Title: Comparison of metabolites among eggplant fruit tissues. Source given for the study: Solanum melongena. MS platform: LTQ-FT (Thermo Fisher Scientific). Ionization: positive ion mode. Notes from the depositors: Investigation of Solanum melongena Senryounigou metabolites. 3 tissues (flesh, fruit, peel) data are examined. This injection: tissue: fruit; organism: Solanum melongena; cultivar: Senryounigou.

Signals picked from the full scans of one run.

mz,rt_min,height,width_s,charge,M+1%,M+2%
378.016,37.65,1.9e3,33,-,-,-
1162.767,37.65,1.4e3,8,-,-,-
304.641,37.65,1.2e3,87,-,-,-
376.019,37.68,1.8e3,27,-,-,-
378.046,37.68,1.4e3,96,-,-,-
1123.591,37.72,1.2e3,39,-,-,-
1101.825,37.72,8.7e2,12,-,-,-
1123.733,37.76,1.6e3,20,-,-,-
540.618,37.76,1.3e3,18,-,-,-
714.530,37.76,1.2e3,32,-,-,-
391.287,37.76,1.1e3,20,-,-,-
1120.787,37.76,7.7e2,25,-,-,-
1123.510,37.81,1.3e3,67,-,-,-
714.590,37.81,9.9e2,20,-,-,-
811.461,37.81,6.8e2,16,-,-,-
811.330,37.81,6.5e2,18,-,-,-
625.251,37.81,6.2e2,20,-,-,-
522.264,37.85,1.8e3,16,-,-,-
522.256,37.85,1.3e3,23,-,-,-
522.304,37.85,1.3e3,13,-,-,-
1119.600,37.85,9.3e2,18,-,-,-
379.045,37.85,5.9e2,13,-,-,-
850.544,37.89,1.6e3,10,-,-,-
811.376,37.89,9.0e2,11,-,-,-
1124.738,37.89,8.3e2,27,-,-,-
1124.513,37.94,1.1e3,23,-,-,-
1142.660,37.94,1.0e3,16,-,-,-
304.647,37.94,6.1e2,12,-,-,-
376.018,37.98,1.9e3,22,-,-,-
810.897,37.98,1.1e3,48,-,-,-
716.525,37.98,9.4e2,27,-,-,-
1118.867,37.98,9.4e2,13,-,-,-
761.516,37.98,8.4e2,20,-,-,-
377.043,38.02,2.0e3,19,-,-,-
1125.711,38.02,1.1e3,47,-,-,-
1140.746,38.02,8.9e2,27,-,-,-
259.160,38.06,2.8e3,17,-,-,-
519.339,38.06,2.6e3,12,-,-,-
1101.577,38.06,1.6e3,164,-,-,-
259.167,38.06,1.3e3,12,-,-,-
1119.556,38.06,1.2e3,34,-,-,-
703.510,38.06,1.1e3,12,-,-,-
518.353,38.10,2.8e3,22,-,-,-
259.158,38.10,2.8e3,12,-,-,-
532.368,38.10,1.3e3,9,-,-,-
518.363,38.10,1.2e3,19,-,-,-
810.850,38.10,8.0e2,39,-,-,-
353.268,38.14,3.2e3,12,-,-,-
515.332,38.14,3.0e3,14,-,-,-
532.329,38.14,2.9e3,16,-,-,-
515.341,38.14,2.2e3,9,-,-,-
532.310,38.14,2.1e3,14,-,-,-
380.022,38.14,1.2e3,93,-,-,-
470.357,38.14,1.1e3,22,-,-,-
715.540,38.14,1.1e3,14,-,-,-
379.030,38.14,6.2e2,27,-,-,-
757.558,38.18,2.3e3,51,-,-,-
510.356,38.18,1.5e3,36,-,-,-
1132.793,38.18,1.4e3,31,-,-,-
714.585,38.18,1.2e3,16,-,-,-
1119.862,38.18,9.7e2,12,-,-,-
541.281,38.21,2.2e3,37,-,-,-
756.538,38.21,1.0e3,26,-,-,-
540.928,38.21,9.7e2,31,-,-,-
378.049,38.21,7.1e2,50,-,-,-
1119.779,38.26,2.0e3,49,-,-,-
559.342,38.26,1.1e3,41,-,-,-
579.293,38.29,2.7e3,14,-,-,-
1119.639,38.29,1.7e3,32,-,-,-
597.330,38.29,1.4e3,17,-,-,-
610.234,38.29,1.1e3,17,-,-,-
308.001,38.29,8.0e2,17,-,-,-
479.280,38.33,3.1e3,14,-,-,-
376.019,38.33,2.0e3,17,-,-,-
597.319,38.33,1.9e3,17,-,-,-
559.353,38.33,1.0e3,71,-,-,-
239.149,38.33,9.8e2,12,-,-,-
609.294,38.37,3.2e3,166,-,-,-
580.297,38.37,2.3e3,9,-,-,-
597.279,38.37,2.3e3,17,-,-,-
239.137,38.37,1.1e3,12,-,-,-
579.302,38.37,1.0e3,12,-,-,-
378.016,38.41,2.3e3,44,-,-,-
609.242,38.41,1.3e3,67,-,-,-
597.255,38.41,1.3e3,14,-,-,-
810.349,38.41,1.2e3,53,-,-,-
1132.673,38.41,1.1e3,15,1,80,-
1101.828,38.41,1.0e3,96,1,75,-
239.133,38.41,7.0e2,12,-,-,-
236.179,38.41,6.5e2,74,-,-,-
1135.750,38.45,8.5e2,21,-,-,-
726.508,38.54,1.9e3,24,-,-,-
626.280,38.54,1.6e3,23,-,-,-
714.484,38.54,6.4e2,30,-,-,-
551.352,38.58,2.9e3,24,-,-,-
540.593,38.58,5.6e2,29,-,-,-
685.446,38.63,6.9e2,32,-,-,-
378.015,38.67,2.0e3,14,-,-,-
610.310,38.67,8.7e2,64,-,-,-
376.019,38.72,1.9e3,37,-,-,-
